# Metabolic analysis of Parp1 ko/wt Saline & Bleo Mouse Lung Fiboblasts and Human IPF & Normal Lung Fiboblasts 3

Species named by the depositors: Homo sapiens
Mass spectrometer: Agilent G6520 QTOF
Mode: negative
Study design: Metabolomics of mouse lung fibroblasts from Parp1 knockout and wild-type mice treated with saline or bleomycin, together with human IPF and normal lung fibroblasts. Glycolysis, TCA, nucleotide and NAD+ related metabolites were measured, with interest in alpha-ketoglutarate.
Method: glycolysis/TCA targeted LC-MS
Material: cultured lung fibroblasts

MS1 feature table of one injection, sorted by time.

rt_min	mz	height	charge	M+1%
33.77	209.070	7.2e2	-	-
33.77	978.984	6.0e2	-	-
33.79	223.022	8.6e2	-	-
33.79	316.064	8.4e2	-	-
33.79	437.099	5.9e2	-	-
33.80	112.983	6.1e2	-	-
33.82	279.231	6.0e2	-	-
33.82	232.922	5.7e2	-	-
33.85	305.247	1.0e3	-	-
33.85	1007.984	9.8e2	-	-
33.85	305.017	7.7e2	-	-
33.85	242.175	6.4e2	-	-
33.85	711.474	5.9e2	-	-
33.87	347.010	8.4e2	-	-
33.87	195.028	6.6e2	-	-
33.87	726.511	6.1e2	-	-
33.88	181.005	7.3e2	-	-
33.88	199.167	6.6e2	-	-
33.88	187.098	5.6e2	-	-
33.88	142.020	5.6e2	-	-
33.92	262.062	7.6e2	-	-
33.92	599.100	5.9e2	-	-
33.93	113.019	6.5e2	-	-
33.93	138.892	5.0e2	-	-
33.95	305.244	6.0e2	-	-
33.95	388.132	6.0e2	-	-
33.97	151.049	7.2e2	-	-
33.97	130.088	5.4e2	-	-
33.98	174.991	8.2e2	-	-
33.98	176.892	6.0e2	-	-
33.98	481.965	5.7e2	-	-
33.98	155.864	5.3e2	-	-
33.98	138.021	5.3e2	-	-
33.98	192.956	5.0e2	-	-
34.00	176.991	8.2e2	-	-
34.02	239.057	8.4e2	-	-
34.03	165.040	9.6e2	-	-
34.03	211.066	6.4e2	-	-
34.03	313.082	5.3e2	-	-
34.05	112.986	6.4e2	-	-
